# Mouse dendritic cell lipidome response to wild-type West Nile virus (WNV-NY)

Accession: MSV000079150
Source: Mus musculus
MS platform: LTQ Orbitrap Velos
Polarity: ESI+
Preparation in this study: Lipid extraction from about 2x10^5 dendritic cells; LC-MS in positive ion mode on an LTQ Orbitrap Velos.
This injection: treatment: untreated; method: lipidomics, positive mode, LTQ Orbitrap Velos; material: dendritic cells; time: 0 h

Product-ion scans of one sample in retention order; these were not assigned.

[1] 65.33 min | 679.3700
|m/z|height|
|:---|:---|
|661.5769|100|
|623.3715|55|
|341.3916|38|
|662.6754|37|
|309.3465|34|
|310.3423|27|
|184.0865|22|
|283.2954|19|
|451.4598|17|
|339.3855|17|
|660.7170|16|
|269.1933|16|
|538.7306|16|
|297.2735|15|
|479.5212|14|
|423.4402|13|
|437.4147|13|
|607.7094|12|
|255.1769|12|
|241.2463|12|
|618.7133|10|
|567.3785|10|
|413.4951|10|
|522.0502|10|
|647.6346|9|
|453.5338|9|
|625.6845|8|
|367.3379|8|
|439.4854|8|
|507.7223|8|
|481.4776|8|
|441.2184|7|
|536.5410|7|
|409.3987|7|
|397.3586|7|
|383.3526|7|

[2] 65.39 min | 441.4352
|m/z|height|
|:---|:---|
|423.4551|100|
|385.3305|20|
|369.4070|17|
|234.2217|3|
|235.1788|3|
|189.2398|3|
|329.2328|2|
|185.0090|2|
|384.3926|2|
|233.2658|2|
|386.2073|1|

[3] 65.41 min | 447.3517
|m/z|height|
|:---|:---|
|289.1198|100|
|141.1069|66|
|307.2266|33|
|99.1157|19|
|149.0388|6|
|289.7473|3|
|287.1961|3|
|167.0103|2|
|141.8788|1|

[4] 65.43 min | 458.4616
|m/z|height|
|:---|:---|
|441.5138|100|
|402.2248|59|
|346.3560|32|
|403.3682|29|
|429.1909|27|
|325.8537|19|
|247.2630|19|
|380.4393|18|
|338.1725|18|
|241.1914|17|
|269.2776|15|
|413.3770|14|
|289.2153|13|
|410.2081|12|
|426.4031|11|
|445.7032|10|
|376.3197|9|
|385.0273|8|
|262.2626|8|
|271.2661|8|
|360.4047|8|
|174.1992|7|
|394.2082|7|
|383.7201|7|
|267.0818|7|
|374.3721|7|
|347.4100|7|
|233.2876|7|
|177.1057|6|
|159.1043|6|
|319.1187|6|
|290.3002|6|
|371.3130|5|
|350.3875|5|
|275.2815|5|
|279.2773|5|

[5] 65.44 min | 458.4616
|m/z|height|
|:---|:---|
|402.1810|100|
|440.4455|66|
|441.4430|58|
|429.2761|53|
|325.3732|37|
|271.3058|34|
|400.9069|28|
|326.2947|19|
|394.1426|16|
|190.2429|12|
|423.4193|10|
|403.1682|10|
|110.1508|9|
|450.0034|9|
|177.1515|9|
|335.4120|8|
|261.2866|7|
|398.4331|7|
|384.4069|6|
|396.6645|6|
|287.2829|5|
|317.1613|5|
|427.3147|5|
|332.0329|4|
|341.4141|4|
|191.1990|4|
|430.1036|4|
|301.3380|4|
|133.1708|4|
|422.4860|3|
|145.0369|3|
|342.3448|3|
|304.3082|2|
|373.6779|2|

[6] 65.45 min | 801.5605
|m/z|height|
|:---|:---|
|219.1461|100|
|784.5804|23|
|783.9073|12|
|183.9992|11|
|728.4916|7|
|203.1213|7|
|560.2012|5|
|660.6969|2|
|745.5181|2|
|672.3141|2|
|758.6339|2|
|504.3495|2|
|782.7031|2|
|616.2192|2|
|757.6825|1|
|727.7898|1|
|765.8171|1|

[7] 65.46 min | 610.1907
|m/z|height|
|:---|:---|
|355.0737|100|
|285.0130|25|
|299.0652|24|
|221.0867|22|
|239.0975|19|
|149.0466|16|
|415.0415|11|
|281.0544|10|
|400.9888|10|
|418.9996|9|
|167.0573|7|
|344.9803|4|
|489.0609|3|
|225.0455|3|
|373.0842|2|
|359.0323|2|
|267.0019|1|
|95.0866|1|
|339.0417|1|

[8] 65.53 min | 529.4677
|m/z|height|
|:---|:---|
|417.3724|100|
|487.5127|42|
|399.3533|36|
|259.1635|30|
|473.4527|22|
|219.1788|20|
|203.1243|12|
|167.0732|8|
|149.0180|7|
|161.0531|6|
|217.1492|6|
|357.3574|6|
|205.1186|5|
|511.5085|5|
|231.1454|4|
|221.1234|4|
|381.3643|3|
|287.2048|3|
|301.2422|3|
|179.1091|3|
|315.2305|3|
|251.2392|3|
|273.1800|2|
|107.0908|2|
|277.1993|2|
|207.0865|2|
|245.1777|2|
|111.1235|2|
|125.1112|2|
|329.2770|2|
|193.0903|2|
|201.1589|2|
|175.1405|1|
|235.2256|1|
|418.1499|1|
|189.1469|1|

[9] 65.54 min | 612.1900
|m/z|height|
|:---|:---|
|357.0711|100|
|355.0733|64|
|356.0741|41|
|285.0126|25|
|149.0464|24|
|221.0863|23|
|239.0972|22|
|287.0096|19|
|299.0645|19|
|301.0620|15|
|417.0392|13|
|420.9962|12|
|402.9860|12|
|500.2474|11|
|223.0822|10|
|300.0646|10|
|286.0125|10|
|167.0571|10|
|499.2462|9|
|241.0940|9|
|281.0544|8|
|222.0868|7|
|283.0511|6|
|240.0977|6|
|151.0432|4|
|346.9785|4|
|416.0415|4|
|491.0588|4|
|415.0402|4|
|282.0541|4|
|419.9997|4|
|418.9997|3|
|401.9900|3|
|556.3123|3|
|400.9883|3|
|344.9789|3|

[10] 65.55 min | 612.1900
|m/z|height|
|:---|:---|
|357.0826|100|
|355.1031|58|
|356.0736|42|
|556.3473|15|
|555.3358|14|
|579.1939|9|
|595.3442|6|
|373.1139|6|
|221.0571|4|
|283.0746|4|
|281.0237|4|
|223.0969|3|
|357.8568|3|
|372.2161|2|
|371.2101|2|
|499.3588|2|
|417.1745|2|
|282.0125|2|
|268.9806|2|
|491.1530|2|
|266.9931|2|
|222.1085|2|
|594.5826|1|

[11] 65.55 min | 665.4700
|m/z|height|
|:---|:---|
|553.3404|100|
|609.4039|73|
|497.2776|56|
|552.3370|51|
|496.2743|39|
|608.4003|13|
|495.2762|8|
|551.3369|6|
|441.2129|3|
|458.1868|2|
|327.1946|2|
|416.1264|2|
|449.2750|2|
|372.3302|2|
|470.9687|2|
|172.1517|2|
|114.9962|2|
|597.2675|2|
|286.8333|2|
|459.1942|2|
|568.8879|2|
|229.1224|2|
|91.9112|1|

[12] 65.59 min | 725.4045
|m/z|height|
|:---|:---|
|351.3579|100|
|708.5084|60|
|681.5583|46|
|682.5992|31|
|333.4098|31|
|707.6833|29|
|364.3220|26|
|365.3900|22|
|340.0334|22|
|362.3523|11|
|311.3136|11|
|706.7582|9|
|588.5769|8|
|361.3376|7|
|666.7338|5|
|386.3312|5|
|312.2820|5|
|665.4530|5|
|601.6053|4|
|412.4140|4|
|624.5089|4|
|690.4906|4|
|480.5504|3|
|643.4750|3|
|164.0644|3|
|415.4737|3|
|667.6343|2|
|664.5382|2|
|536.7219|2|
|623.6328|2|
|583.9368|2|
|581.6658|2|
|440.7710|2|
|709.3057|2|
|413.3450|2|
|433.2423|2|

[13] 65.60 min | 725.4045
|m/z|height|
|:---|:---|
|351.3681|100|
|681.6270|57|
|682.5752|49|
|708.4702|48|
|707.8046|36|
|333.3262|30|
|340.0156|23|
|364.3102|20|
|365.2869|15|
|311.3603|12|
|361.3763|10|
|362.3491|9|
|706.7169|9|
|666.6393|9|
|624.5642|8|
|312.2370|7|
|386.3531|6|
|583.6670|4|
|601.6592|4|
|588.5188|4|
|350.4326|4|
|584.7056|3|
|164.0508|3|
|561.6989|3|
|473.2656|3|
|706.0593|3|
|412.3655|3|
|562.6445|3|
|459.3909|3|
|653.6616|2|
|441.4418|2|
|469.5727|2|
|623.7301|2|
|415.3265|2|
|213.2398|2|
|352.2844|2|

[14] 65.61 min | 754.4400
|m/z|height|
|:---|:---|
|613.6023|100|
|736.5590|11|
|392.3347|11|
|737.6156|10|
|364.2809|9|
|393.4141|8|
|365.3471|7|
|362.3842|6|
|695.6160|6|
|394.2863|6|
|391.4265|5|
|390.3174|5|
|366.3136|4|
|379.4026|3|
|361.3146|2|
|340.0238|2|
|389.2904|2|
|614.5739|2|
|481.4486|1|
|612.4811|1|
|711.5911|1|
|551.8386|1|

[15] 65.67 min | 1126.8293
|m/z|height|
|:---|:---|
|498.4552|100|
|1108.3892|70|
|1109.0966|67|
|1067.9065|63|
|1070.8165|48|
|1109.9087|44|
|1011.7163|41|
|499.4156|35|
|463.5179|28|
|464.3877|28|
|462.6617|26|
|1031.3265|26|
|955.3721|24|
|1061.0092|21|
|667.3885|21|
|636.4106|21|
|637.7111|20|
|1014.7902|19|
|726.5487|19|
|1052.8270|17|
|635.3873|16|
|757.7479|16|
|685.9103|16|
|686.5565|16|
|665.9614|15|
|1057.7458|15|
|1068.7693|14|
|959.1510|13|
|900.4907|12|
|844.5503|12|
|1091.8549|12|
|817.8099|12|
|1091.2485|11|
|660.1855|11|
|1095.0188|11|
|1070.0708|10|

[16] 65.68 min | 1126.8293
|m/z|height|
|:---|:---|
|498.4102|100|
|1109.1205|56|
|463.5436|38|
|464.5436|34|
|1068.9681|32|
|1067.6244|23|
|421.3541|23|
|1071.2443|16|
|1031.3085|15|
|1032.3655|15|
|1092.3945|14|
|526.3931|13|
|1043.5890|13|
|676.3009|11|
|398.0902|11|
|1061.9718|11|
|969.1819|10|
|781.9340|10|
|664.6017|10|
|929.1049|9|
|1064.1379|8|
|1089.3481|8|
|1005.7314|8|
|957.4553|7|
|1011.4594|7|
|506.4691|7|
|810.7672|7|
|629.6697|6|
|1020.8589|6|
|727.5394|6|
|657.3933|6|
|726.4053|6|
|955.8181|6|
|900.6180|5|
|576.4797|5|
|412.2021|5|

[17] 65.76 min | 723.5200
|m/z|height|
|:---|:---|
|664.5151|100|
|663.5597|11|
|608.6027|5|
|599.5808|5|
|705.6635|4|
|706.6965|3|
|607.5957|3|
|666.6471|2|
|583.6315|2|
|185.0582|2|
|452.4016|2|
|704.8495|1|
|471.1753|1|
|667.5576|1|
|359.3608|1|
|551.6961|1|

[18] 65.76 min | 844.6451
|m/z|height|
|:---|:---|
|184.0751|100|
|182.1921|47|
|788.3423|27|
|732.2798|9|
|182.1663|4|
|412.4028|3|
|438.5032|3|
|508.5150|3|
|420.1079|3|
|241.7667|3|
|189.0629|3|
|125.0015|3|
|116.8807|3|
|513.5406|3|
|91.9669|2|
|697.2688|2|
|524.9140|2|
|121.8951|2|
|349.0127|2|

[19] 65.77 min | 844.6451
|m/z|height|
|:---|:---|
|182.1771|100|
|788.4103|58|
|787.3469|16|
|789.4204|12|
|826.8856|9|
|184.1046|8|
|682.7727|7|
|826.0051|6|
|639.4131|5|
|784.5466|4|
|732.3314|3|
|813.6929|3|
|827.7463|3|
|562.7396|2|
|815.7490|2|
|809.6265|2|
|731.3480|2|
|783.5249|2|
|591.7710|2|
|767.2881|2|
|703.7009|1|
|768.5155|1|
|812.6694|1|
|637.7794|1|
|475.7965|1|
|800.9241|1|
|625.6840|1|

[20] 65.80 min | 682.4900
|m/z|height|
|:---|:---|
|664.7894|100|
|626.3674|20|
|520.4559|18|
|311.3409|18|
|637.4094|15|
|264.3245|15|
|665.8272|13|
|465.5573|13|
|283.3545|12|
|622.1254|12|
|646.7192|11|
|297.2205|10|
|411.3793|8|
|504.7016|8|
|537.5615|7|
|610.5370|7|
|370.2062|7|
|663.4646|7|
|430.1250|7|
|313.2161|7|
|458.3471|7|
|429.2933|6|
|549.6559|6|
|398.3370|5|
|521.8127|5|
|325.4053|5|
|341.3019|5|
|535.7087|5|
|427.9272|5|
|464.7914|5|
|189.1201|4|
|475.5419|4|
|551.7192|4|
|652.8460|4|
|666.4329|4|
|422.3921|4|

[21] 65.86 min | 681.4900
|m/z|height|
|:---|:---|
|645.2554|100|
|663.7326|93|
|427.6907|59|
|355.9245|52|
|551.6016|51|
|527.6882|46|
|381.4329|43|
|454.3864|35|
|652.4966|35|
|451.4108|34|
|499.5321|29|
|557.6720|24|
|343.3867|24|
|339.4060|21|
|537.8671|19|
|625.6184|16|
|383.8588|11|

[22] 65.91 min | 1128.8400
|m/z|height|
|:---|:---|
|465.5343|100|
|466.5634|78|
|498.5170|23|
|1111.0460|21|
|663.6589|14|
|1093.3278|13|
|1047.3860|9|
|1098.8896|9|
|500.5469|8|
|1111.9054|7|
|742.4319|7|
|1083.6127|7|
|1020.9969|6|
|1094.0642|6|
|415.9103|6|
|281.1079|6|
|492.4508|5|
|607.3629|5|
|845.5687|5|
|596.4773|5|
|612.9456|5|
|611.7957|5|
|830.1733|5|
|421.5062|4|
|1069.6345|4|
|1041.4933|4|
|1110.2811|4|
|871.2068|4|
|695.7844|4|
|518.5560|3|
|700.5555|3|
|848.8049|3|
|593.7709|3|
|887.2036|3|
|309.3530|3|
|1072.9733|3|

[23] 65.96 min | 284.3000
|m/z|height|
|:---|:---|
|267.2612|100|
|249.2051|54|
|266.2627|39|
|248.2228|17|
|158.1653|11|
|247.2789|8|
|213.2359|7|
|256.2893|7|
|186.1179|5|
|171.1812|5|
|149.1377|5|
|150.1978|4|
|177.1403|4|
|172.1971|4|
|143.1616|3|
|136.1564|3|
|169.1670|3|
|137.1663|3|
|144.1087|3|
|210.2646|3|
|170.2223|2|
|249.9192|2|
|230.2597|2|
|129.0334|2|
|224.2517|2|
|212.2617|2|
|130.1663|2|
|157.1811|2|
|127.1227|2|
|242.2485|1|
|182.2349|1|
|141.1154|1|
|142.0791|1|
|151.1735|1|
|111.0295|1|
|116.1472|1|

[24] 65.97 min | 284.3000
|m/z|height|
|:---|:---|
|267.2306|100|
|249.2697|49|
|266.3268|36|
|248.3010|13|
|247.2462|11|
|158.2026|9|
|256.2113|7|
|144.1315|5|
|122.1388|4|
|115.1112|4|
|128.1591|4|
|149.0707|4|
|166.1794|4|
|110.1064|3|
|171.1886|3|
|214.0850|3|
|209.2313|3|
|226.2645|3|
|137.1328|2|
|157.1709|2|
|143.1726|2|
|228.1124|2|
|191.1923|2|
|223.1121|2|
|162.8647|2|
|121.1374|2|
|178.2108|2|
|238.2473|2|
|210.1874|2|
|127.1035|2|
|136.1540|2|
|170.2128|2|

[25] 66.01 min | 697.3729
|m/z|height|
|:---|:---|
|323.3474|100|
|680.2640|83|
|340.1112|31|
|305.3513|17|
|641.5701|8|
|311.3346|6|
|678.5848|4|
|297.2914|2|
|661.6501|2|
|426.4334|2|
|424.4916|2|
|550.7021|1|
|681.1125|1|
|412.4479|1|
|153.1745|1|
|312.3493|1|
|195.1725|1|
|552.7169|1|
|209.2387|1|
|235.2598|1|

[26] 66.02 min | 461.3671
|m/z|height|
|:---|:---|
|289.1118|100|
|303.1400|82|
|141.0423|78|
|307.1738|53|
|155.0994|50|
|443.4325|41|
|99.0827|39|
|321.2300|37|
|148.9262|12|
|113.1451|6|
|433.4259|6|
|167.0821|5|
|302.0895|4|
|415.4263|3|
|452.0468|3|
|290.1151|2|
|97.0886|2|
|304.0053|2|
|425.5015|2|
|327.7581|2|
|359.3880|2|
|249.2558|2|
|398.3091|2|
|405.3242|2|
|347.3980|2|
|179.1810|2|
|319.8370|2|
|343.1967|2|
|224.9919|2|
|313.2695|2|
|445.0451|1|
|274.0216|1|
|365.4382|1|
|190.2053|1|
|125.0219|1|
|271.0641|1|

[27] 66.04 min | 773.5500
|m/z|height|
|:---|:---|
|632.6229|100|
|184.0045|66|
|755.8524|17|
|184.9910|14|
|755.0790|8|
|631.8066|6|
|417.1530|6|
|521.3247|5|
|633.3326|5|
|713.8877|4|
|503.3125|4|
|714.7102|3|
|416.1610|3|
|756.7013|3|
|737.8784|3|
|604.6450|3|
|630.8281|3|
|508.3065|2|
|328.2804|2|
|743.6711|2|
|186.0135|2|
|295.2683|2|
|337.1318|2|
|605.7239|2|
|433.1656|1|
|522.4263|1|
|715.5433|1|
|757.3918|1|
|377.3635|1|
|738.9021|1|
|369.2870|1|
|430.5283|1|
|711.7706|1|
|579.8735|1|
|517.5341|1|
|516.0482|1|

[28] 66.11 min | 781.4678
|m/z|height|
|:---|:---|
|407.4463|100|
|389.4642|52|
|764.3000|31|
|340.0189|19|
|640.6607|19|
|639.6823|7|
|762.8381|5|
|393.3087|5|
|392.3732|4|
|364.2873|3|
|394.4285|3|
|721.7021|3|
|388.4536|2|
|722.7025|2|
|417.4511|2|
|365.3694|2|
|406.0787|2|
|293.2808|2|
|184.1844|1|
|390.3713|1|
|723.6210|1|
|424.4515|1|
|387.3343|1|
|395.4218|1|
|600.8245|1|
|249.2257|1|
|391.4317|1|

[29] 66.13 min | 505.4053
|m/z|height|
|:---|:---|
|487.5279|100|
|488.5090|51|
|433.4839|8|
|449.4879|5|
|450.2905|4|
|497.1162|4|
|375.4386|4|
|137.1285|4|
|337.4075|3|
|417.3715|3|
|165.1476|3|
|235.2497|3|
|393.4858|3|
|123.0432|3|
|370.8966|3|
|445.4145|3|
|149.0281|3|
|379.2907|3|
|361.2787|2|
|247.2673|2|
|267.2662|2|
|474.4973|2|
|421.0964|2|
|329.3662|2|
|167.1273|2|
|243.2911|2|
|477.5614|2|
|219.2378|2|
|163.1190|2|
|239.2921|2|
|207.1749|2|
|277.3192|2|
|251.1320|2|
|407.6951|2|
|209.2299|2|
|265.2701|2|

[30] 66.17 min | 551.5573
|m/z|height|
|:---|:---|
|495.3137|100|
|295.3695|24|
|281.3294|21|
|309.3815|18|
|267.3260|15|
|533.6159|10|
|313.3610|8|
|299.3479|7|
|327.3711|6|
|282.3113|5|
|296.3179|5|
|285.3153|5|
|496.0731|4|
|310.3407|4|
|268.3008|3|
|479.5467|2|
|422.3827|1|
|314.3123|1|
|439.3246|1|

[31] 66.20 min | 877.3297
|m/z|height|
|:---|:---|
|860.4496|100|
|577.5964|73|
|603.6801|43|
|578.8468|26|
|579.6517|17|
|821.5396|17|
|604.5579|16|
|859.0580|14|
|819.2205|14|
|622.0204|12|
|183.9319|11|
|847.1849|11|
|734.7450|10|
|743.9567|10|
|671.7017|10|
|605.8885|9|
|744.8916|9|
|551.5685|8|
|842.3285|8|
|592.6169|8|
|609.4901|8|
|819.8424|8|
|639.5518|8|
|520.4597|8|
|309.3144|8|
|310.3394|7|
|407.2302|7|
|555.3665|7|
|791.7766|7|
|568.5466|7|
|523.6789|7|
|284.0183|7|
|548.5706|7|
|634.1410|7|
|680.7876|6|
|861.2913|6|

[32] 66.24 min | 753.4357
|m/z|height|
|:---|:---|
|392.3555|100|
|393.3429|86|
|379.4591|74|
|361.3724|53|
|735.7312|46|
|362.2742|24|
|736.5520|22|
|340.0255|20|
|364.3115|14|
|734.6903|11|
|390.3923|10|
|365.2888|9|
|389.4093|7|
|612.6818|6|
|697.5074|5|
|378.7307|5|
|711.7312|3|
|466.5351|2|
|709.4293|2|
|340.6779|2|
|536.7247|2|
|710.3408|2|
|325.2971|2|
|522.6223|2|
|394.3563|2|
|493.5378|2|
|269.3094|2|
|203.2420|2|
|319.3926|2|
|737.4579|1|
|377.6693|1|
|695.6862|1|
|552.5852|1|
|479.5648|1|
|279.3328|1|
|507.5744|1|

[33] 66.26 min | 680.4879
|m/z|height|
|:---|:---|
|369.1867|100|
|624.2919|77|
|311.2959|52|
|433.1579|34|
|219.1776|24|
|227.8126|21|
|495.2413|20|
|377.8408|20|
|415.7878|19|
|503.6066|19|
|424.3295|18|
|285.9294|18|
|422.1880|18|
|271.8669|18|
|355.0425|17|
|563.1940|17|
|201.9952|17|
|143.1075|16|
|556.1488|16|
|604.9496|16|
|96.0162|16|
|556.0964|16|

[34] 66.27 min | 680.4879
|m/z|height|
|:---|:---|
|621.4376|100|
|624.3510|95|
|311.3199|62|
|662.5447|62|
|663.6788|34|
|433.2823|27|
|369.2475|25|
|219.1263|20|
|651.3848|20|
|339.3617|15|
|396.4774|12|
|595.4163|11|
|309.3265|9|
|494.3885|9|
|634.9866|8|
|644.6943|8|
|297.3046|8|
|652.4462|8|
|531.8939|8|
|439.1891|8|
|537.4989|8|
|636.5198|6|
|608.6772|6|
|395.4416|6|
|627.0507|6|
|452.4593|6|
|401.4473|5|
|294.2375|5|
|650.3573|5|
|313.2848|5|
|541.2414|4|
|184.1626|4|
|443.4648|4|
|429.1226|4|
|488.2397|4|
|342.3873|4|

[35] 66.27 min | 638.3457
|m/z|height|
|:---|:---|
|582.2519|100|
|526.1886|28|
|581.2477|13|
|393.0908|9|
|394.0943|8|
|525.1875|8|
|311.2974|7|
|283.2656|7|
|337.0264|3|
|470.1216|2|
|338.0295|2|
|215.0845|2|
|95.0870|1|
|367.3217|1|
|159.0217|1|
|296.1128|1|

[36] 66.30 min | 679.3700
|m/z|height|
|:---|:---|
|661.6732|100|
|395.4708|71|
|623.4632|47|
|184.1162|44|
|662.6629|34|
|649.4116|22|
|606.6156|22|
|605.7312|19|
|660.8436|18|
|423.4731|14|
|642.4573|13|
|473.4412|12|
|381.4597|12|
|451.0343|11|
|589.5358|10|
|185.0625|9|
|493.5095|9|
|621.5139|9|
|479.7988|8|
|451.7169|7|
|643.6386|7|
|633.8303|7|
|563.4564|7|
|622.5482|7|
|509.5374|7|
|616.1984|7|
|579.6533|7|
|510.5748|7|
|663.4865|7|
|547.3971|6|
|393.7394|6|
|577.6364|6|
|634.4707|6|
|311.3415|6|
|615.5317|5|
|555.8384|5|

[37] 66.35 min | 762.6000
|m/z|height|
|:---|:---|
|184.0031|100|
|184.9947|24|
|762.5916|14|
|186.0566|6|
|744.7867|3|
|609.5371|2|
|523.4442|1|
|621.5581|1|

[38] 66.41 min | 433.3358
|m/z|height|
|:---|:---|
|289.1334|100|
|275.0957|77|
|141.0897|60|
|320.9380|59|
|415.4644|56|
|127.0736|52|
|377.2221|43|
|322.9540|42|
|85.0911|39|
|148.9891|33|
|307.3145|29|
|293.1133|20|
|318.9612|14|
|416.4309|10|
|279.1897|10|
|322.1903|9|
|209.0121|5|
|414.7117|5|
|211.0222|5|
|275.8771|4|
|324.0045|3|
|378.1250|3|
|167.1473|3|
|245.1354|3|
|345.3836|3|
|187.1742|3|
|284.9287|2|
|302.8184|2|
|253.2932|2|
|239.1209|2|
|335.4139|2|
|349.3932|2|
|405.6673|2|
|219.1872|2|
|215.1466|2|
|122.9354|2|

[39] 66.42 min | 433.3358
|m/z|height|
|:---|:---|
|289.1096|100|
|275.1647|93|
|377.1299|70|
|141.0545|67|
|127.1476|62|
|415.4272|62|
|320.9571|47|
|293.1313|35|
|149.0591|32|
|307.1712|31|
|322.9546|29|
|416.3754|17|
|318.9267|11|
|335.4067|7|
|378.2271|7|
|321.9678|6|
|279.1650|6|
|414.4087|4|
|289.8579|4|
|375.4429|4|
|211.0869|4|
|359.3523|4|
|287.8781|3|
|397.2397|3|
|245.1116|3|
|428.2011|3|
|223.1140|3|
|215.1887|3|
|137.1392|3|
|320.2267|3|
|317.3583|3|
|239.1360|2|
|253.2179|2|
|343.2060|2|
|344.9055|2|
|179.1295|2|

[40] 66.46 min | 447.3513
|m/z|height|
|:---|:---|
|289.1394|100|
|141.1028|80|
|307.1610|27|
|99.0863|16|
|288.3567|10|
|149.0593|6|
|139.9911|1|
|167.0565|1|
|419.2603|1|
